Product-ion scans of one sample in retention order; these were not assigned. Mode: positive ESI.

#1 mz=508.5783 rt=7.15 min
95.0555 1; 118.0576 1; 123.0188 1; 254.2725 5; 256.2494 2; 256.2848 2; 268.2836 1; 282.3159 1;
283.2543 2; 284.3252 1; 296.3201 4; 419.2003 1; 492.5493 2; 505.3448 1; 505.4172 2; 506.4217 2;
506.5533 1; 508.5782 100

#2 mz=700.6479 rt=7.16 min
95.0557 9; 119.0578 7; 121.0760 5; 137.1084 9; 184.0532 16; 205.0655 5; 217.1760 6; 223.0519 5;
262.2401 10; 263.1683 5; 264.2554 37; 265.0888 5; 265.2458 16; 266.2458 7; 280.2642 5; 282.2668 100;
283.2721 17; 300.2774 40; 318.2918 9; 355.0652 13; 412.3618 5; 424.3726 7; 646.6089 14; 647.6221 6;
664.6243 27; 665.6342 14; 680.6390 7; 682.4056 5; 682.6344 46; 683.6352 26; 684.6283 7; 697.4244 5;
697.4772 10; 697.6102 6; 698.5034 7; 700.6426 16

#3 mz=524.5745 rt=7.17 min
254.2708 1; 268.2869 34; 269.2899 8; 270.2972 2; 272.2821 4; 273.2829 1; 282.3022 2; 296.3202 33;
297.3232 7; 300.3167 3; 301.3174 1; 324.3545 1; 352.3845 1; 506.5635 9; 507.5665 4; 522.5950 29;
524.5746 100

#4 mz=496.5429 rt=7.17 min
240.2524 15; 241.2540 4; 268.2864 29; 269.2898 6; 272.2805 2; 296.3206 20; 297.3257 5; 478.5319 6;
479.5353 3; 494.5633 100; 496.5425 77

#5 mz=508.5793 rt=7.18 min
254.2695 4; 256.2476 3; 256.2912 2; 274.2614 1; 282.3044 2; 283.2523 2; 284.3187 2; 296.3201 3;
352.3803 1; 492.5417 1; 493.5488 1; 505.4405 2; 506.4291 2; 506.5619 1; 508.5798 100

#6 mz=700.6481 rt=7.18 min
95.0562 13; 97.0729 7; 109.0733 17; 119.0590 18; 173.1161 4; 184.0525 8; 252.2538 12; 253.2572 5;
264.2554 36; 265.2395 17; 266.2431 9; 282.2680 100; 283.2657 13; 299.0437 6; 300.2789 37; 318.2886 6;
340.2845 6; 341.0095 4; 355.0581 7; 365.3304 5; 371.0912 5; 411.3551 5; 424.3736 6; 429.0825 6;
646.6140 13; 647.6170 9; 664.6200 24; 665.6295 19; 666.6328 6; 680.6609 5; 681.6577 5; 682.6378 69;
683.6420 33; 684.6413 11; 697.4899 5; 700.6511 9

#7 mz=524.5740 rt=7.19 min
254.2678 1; 268.2870 42; 269.2904 8; 272.2822 4; 282.3041 1; 296.3203 36; 297.3232 8; 298.3273 1;
300.3159 4; 301.3181 1; 506.5638 11; 507.5655 5; 522.5950 36; 524.5744 100

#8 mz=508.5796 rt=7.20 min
135.0934 1; 254.2703 4; 256.2495 2; 268.2838 1; 283.2520 2; 284.3206 3; 296.3187 2; 492.5433 1;
505.4232 2; 505.4640 2; 506.3160 1; 506.4175 1; 506.4521 1; 506.5681 1; 508.5795 100

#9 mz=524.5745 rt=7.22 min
254.2682 1; 268.2870 38; 269.2908 7; 270.3005 1; 272.2810 4; 273.2866 1; 282.3026 1; 296.3204 32;
297.3235 8; 298.3261 1; 300.3142 3; 352.3885 1; 506.5637 8; 507.5659 4; 522.5945 33; 524.5739 100

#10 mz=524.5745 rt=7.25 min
254.2704 2; 268.2871 36; 269.2899 6; 270.2988 1; 272.2830 5; 282.3031 1; 296.3204 36; 297.3233 7;
298.3299 1; 300.3149 4; 506.5623 9; 507.5669 4; 522.5950 31; 524.5737 100

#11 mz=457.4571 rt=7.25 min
67.0209 11; 81.0383 37; 83.0556 8; 95.0568 100; 96.0580 7; 97.0729 14; 107.0571 7; 109.0733 63;
110.0791 6; 111.0893 22; 113.0688 5; 123.0906 34; 137.1084 23; 151.1258 10; 198.2042 8; 271.1393 5;
296.3222 8; 331.1410 6; 403.4188 17; 404.4302 6; 411.3562 20; 421.4309 7; 440.3658 5; 454.5026 13;
455.3332 7; 455.4994 14

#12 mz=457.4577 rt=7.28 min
67.0201 12; 69.0367 10; 71.0524 3; 81.0381 32; 82.0433 3; 83.0528 8; 85.0698 4; 95.0565 100;
96.0592 9; 97.0715 27; 99.0503 4; 107.0591 4; 109.0740 50; 110.0770 9; 111.0909 13; 113.0702 19;
121.0776 3; 123.0910 24; 125.1088 13; 135.0568 3; 137.1085 21; 138.1097 5; 151.1275 4; 166.1453 4;
175.1283 3; 296.3192 5; 333.3411 5; 337.3348 4; 403.4218 17; 404.4277 6; 411.3542 10; 412.3584 5;
421.4325 4; 454.4900 4; 455.2510 3; 455.4934 3

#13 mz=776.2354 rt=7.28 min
73.0143 5; 149.0211 7; 167.0337 7; 184.0544 7; 223.0479 37; 224.0494 5; 225.0277 15; 239.0836 5;
266.9864 7; 281.0389 14; 282.0379 5; 284.9962 22; 285.9982 7; 297.0693 8; 299.0507 39; 300.0531 14;
301.0495 9; 303.0042 5; 341.0065 13; 355.0617 100; 356.0622 45; 357.0602 24; 359.0192 33; 360.0210 17;
361.0197 7; 371.0938 28; 372.0945 13; 373.0866 6; 415.0299 4; 429.0822 23; 430.0845 12; 431.0854 6;
445.1139 8; 446.1180 5; 503.1053 5; 773.5573 5

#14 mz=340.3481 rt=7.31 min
69.0363 5; 83.0533 3; 88.0460 5; 93.0415 4; 97.0361 4; 97.0726 4; 114.0642 8; 172.1542 3;
256.2501 10; 338.2745 4; 338.3335 7; 340.3482 100

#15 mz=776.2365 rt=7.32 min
149.0209 6; 165.0706 10; 177.0704 6; 223.0468 29; 224.0494 6; 225.0253 9; 266.9868 12; 281.0384 14;
284.9985 25; 285.9966 7; 297.0727 11; 299.0519 47; 300.0496 8; 301.0496 9; 355.0614 100; 356.0616 26;
357.0589 24; 359.0198 32; 360.0211 9; 361.0180 6; 371.0876 11; 372.0934 9; 373.0722 7; 411.3598 8;
429.0826 23; 430.0846 6; 431.0776 8; 477.3506 6; 483.3654 6; 503.1065 7; 607.4335 12; 722.6323 8;
773.5286 18; 773.6324 7; 774.5823 12; 774.6830 6

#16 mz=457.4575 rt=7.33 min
67.0204 12; 69.0366 6; 81.0388 38; 83.0555 14; 85.0701 6; 93.0389 4; 95.0560 100; 96.0595 18;
97.0720 27; 109.0740 77; 110.0782 4; 111.0897 12; 113.0690 11; 123.0169 5; 123.0914 37; 124.0928 7;
125.1080 5; 126.1086 5; 137.1082 27; 138.1104 5; 151.1263 12; 198.2041 5; 235.1160 4; 256.2507 5;
305.3078 4; 403.4198 17; 404.4223 6; 408.4176 5; 411.3643 4; 421.4325 12; 454.4951 9; 455.3250 8

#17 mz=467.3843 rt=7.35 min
69.0366 20; 109.0735 25; 119.0594 24; 135.0942 26; 165.0264 26; 179.0462 23; 184.1865 35; 191.1604 23;
212.2195 77; 217.1759 22; 223.0766 27; 230.2313 20; 240.2542 89; 253.0907 28; 268.2887 44; 269.2126 25;
296.3185 100; 389.2200 20; 407.3630 21; 450.4977 35; 451.4948 30; 465.2236 24

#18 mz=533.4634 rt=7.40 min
105.0426 2; 191.0813 2; 267.2525 2; 270.3003 5; 282.2766 2; 282.3012 3; 284.2827 26; 284.3195 9;
285.2861 3; 473.2387 2; 490.4519 5; 491.4625 2; 505.3608 28; 506.3655 3; 530.4976 2; 531.3929 6;
531.4443 15; 533.4644 100

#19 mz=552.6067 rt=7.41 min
282.3040 3; 296.3201 64; 297.3239 14; 298.3268 2; 300.3159 6; 301.3180 2; 324.3530 2; 534.5955 9;
535.5995 4; 550.6232 4; 552.6063 100

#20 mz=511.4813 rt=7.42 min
81.0382 3; 93.0401 2; 97.0717 3; 107.0586 2; 121.0755 7; 123.0911 3; 135.0920 10; 149.1096 5;
254.2729 4; 256.2475 6; 283.2514 5; 284.3212 4; 296.3203 5; 415.4222 9; 416.4294 4; 433.4368 4;
434.4401 2; 476.4479 2; 492.5442 2; 508.5797 100; 509.5822 57

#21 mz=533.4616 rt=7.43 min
71.0516 3; 109.0777 2; 123.0910 2; 191.0864 3; 270.3106 2; 282.2687 2; 282.2969 3; 284.2841 31;
284.3183 8; 285.2906 2; 296.3168 4; 312.3179 2; 335.1737 2; 340.3507 3; 354.3690 3; 488.4460 3;
490.4525 7; 505.3614 31; 506.3687 6; 531.3869 8; 531.4460 21; 533.4628 100

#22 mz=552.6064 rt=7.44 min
268.2862 1; 282.3032 2; 296.3200 58; 297.3231 13; 300.3147 7; 324.3540 1; 534.5972 8; 535.5995 4;
550.6261 4; 552.6063 100

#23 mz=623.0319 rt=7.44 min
289.9326 6; 331.9432 9; 351.9514 6; 353.9460 4; 373.9573 4; 393.9631 17; 395.9608 4; 413.9712 10;
415.9662 11; 455.9830 13; 457.9788 4; 475.9894 16; 477.9851 31; 478.9865 4; 540.0042 78; 541.0075 10;
558.0162 27; 621.4471 8; 623.0316 100

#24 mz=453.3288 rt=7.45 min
95.0556 9; 107.0573 5; 109.0719 9; 121.0751 6; 187.0175 100; 188.0201 13; 205.0299 6; 226.2015 4;
296.3214 5; 451.2546 6; 453.3285 19

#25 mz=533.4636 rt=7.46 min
123.0947 2; 133.0800 2; 191.0869 4; 270.3023 2; 281.2799 2; 282.3008 3; 284.2812 18; 284.3203 9;
285.2859 4; 333.1948 2; 490.4544 6; 491.4560 2; 505.3600 19; 506.3643 3; 530.4117 3; 530.4646 2;
531.2845 2; 531.3860 7; 531.4432 15; 533.4634 100

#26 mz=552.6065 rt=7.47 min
268.2860 2; 282.3033 2; 296.3202 63; 297.3234 14; 298.3267 2; 300.3156 7; 301.3181 1; 324.3532 1;
534.5958 9; 535.5994 4; 550.6233 4; 552.6064 100

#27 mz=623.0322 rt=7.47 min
289.9317 5; 290.9165 4; 331.9438 9; 351.9500 6; 353.9479 4; 393.9630 19; 413.9713 10; 415.9665 12;
455.9819 16; 457.9784 4; 475.9910 18; 477.9850 31; 540.0037 84; 541.0073 10; 558.0147 30; 559.0213 4;
621.4465 6; 623.0315 100

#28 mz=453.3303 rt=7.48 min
81.0389 5; 83.0560 4; 95.0584 7; 111.0547 3; 121.0727 4; 123.0149 6; 133.0756 5; 137.1057 4;
149.1110 3; 187.0175 100; 188.0231 6; 195.0808 5; 198.2047 3; 205.0283 5; 209.0654 4; 237.0963 4;
251.1121 4; 296.3224 5; 450.4064 3; 451.1886 3; 451.2580 5

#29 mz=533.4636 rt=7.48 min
71.0525 3; 137.1082 3; 191.0822 3; 256.2480 3; 282.2699 2; 282.3126 3; 284.2826 37; 284.3195 19;
285.2863 6; 295.1386 3; 296.3228 3; 326.3339 3; 450.4661 3; 505.3613 19; 531.3421 5; 531.3901 16;
531.4367 9; 533.4620 100

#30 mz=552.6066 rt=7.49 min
268.2872 2; 282.3031 2; 296.3198 63; 297.3242 13; 298.3268 2; 300.3150 7; 301.3186 1; 324.3524 1;
534.5948 9; 535.5995 4; 550.6264 4; 552.6063 100

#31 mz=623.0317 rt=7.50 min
269.9239 4; 289.9323 5; 290.9162 4; 331.9448 8; 351.9507 6; 353.9471 4; 393.9641 19; 413.9720 10;
415.9674 10; 455.9840 14; 457.9793 6; 475.9900 17; 477.9860 28; 478.9815 3; 540.0039 81; 541.0060 9;
558.0150 24; 623.0314 100

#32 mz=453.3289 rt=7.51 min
81.0391 15; 83.0537 6; 95.0567 13; 97.0715 7; 109.0735 7; 121.0805 5; 123.0911 8; 139.0932 5;
147.0966 5; 149.1089 8; 161.1102 5; 187.0176 100; 188.0202 10; 198.2015 7; 205.0306 5; 226.2016 6;
296.3242 5; 393.2225 5; 451.2140 6; 451.2632 6

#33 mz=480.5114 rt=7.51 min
95.0554 2; 226.2357 2; 228.2160 5; 233.0988 1; 251.1038 1; 254.2646 2; 256.2512 5; 284.2815 3;
284.3117 2; 296.3180 2; 352.3862 1; 464.5162 2; 477.4333 2; 480.5109 100

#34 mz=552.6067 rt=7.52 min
268.2876 2; 282.3028 2; 296.3202 58; 297.3236 12; 300.3156 5; 301.3180 1; 324.3520 1; 534.5960 10;
535.5986 4; 550.6277 4; 552.6064 100

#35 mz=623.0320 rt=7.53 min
289.9319 5; 331.9441 9; 351.9517 6; 353.9480 4; 393.9649 18; 413.9708 11; 415.9669 11; 455.9833 14;
457.9767 5; 475.9892 17; 477.9857 31; 540.0040 85; 541.0063 9; 558.0163 24; 623.0319 100

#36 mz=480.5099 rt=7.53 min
85.0697 1; 109.0743 2; 121.0741 2; 123.0175 2; 179.0477 2; 203.1348 1; 226.2355 1; 228.2159 5;
235.1133 1; 237.0941 2; 242.2672 1; 254.2704 3; 256.2483 5; 257.2564 1; 268.2887 2; 284.2780 3;
434.2162 1; 477.4084 3; 478.5375 1; 480.5107 100

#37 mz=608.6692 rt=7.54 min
137.0351 2; 149.1078 3; 277.2044 3; 296.3197 13; 297.3214 3; 313.2561 2; 352.3856 16; 353.3837 8;
355.0672 2; 389.3260 2; 411.3632 2; 441.3316 2; 589.4703 3; 590.6504 4; 591.6342 2; 605.4208 5;
605.4737 10; 606.4188 2; 606.6544 11; 608.6698 100

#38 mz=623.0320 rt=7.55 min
289.9313 5; 331.9442 8; 333.9410 4; 351.9517 8; 353.9495 4; 393.9637 19; 413.9699 11; 415.9670 10;
455.9824 15; 457.9767 4; 475.9886 15; 477.9849 28; 478.9858 4; 540.0043 80; 541.0080 8; 558.0150 25;
559.0170 4; 623.0323 100

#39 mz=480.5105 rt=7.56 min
81.0376 2; 181.0635 1; 195.0543 1; 195.0798 1; 226.2374 2; 228.2178 6; 229.2172 2; 254.2688 3;
256.2489 8; 257.2526 2; 268.2860 1; 279.1457 1; 284.2836 5; 296.3222 2; 464.5080 3; 465.5223 1;
478.4340 2; 480.5106 100

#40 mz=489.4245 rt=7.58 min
270.3040 1; 453.3820 1; 487.3118 1; 487.4084 42; 489.4243 100

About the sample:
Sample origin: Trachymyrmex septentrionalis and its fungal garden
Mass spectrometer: impact HD
Latitude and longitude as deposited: 39.78 N, 74.63 W
Material: fungus garden
Extract: dichloromethane:methanol 2:1
Project: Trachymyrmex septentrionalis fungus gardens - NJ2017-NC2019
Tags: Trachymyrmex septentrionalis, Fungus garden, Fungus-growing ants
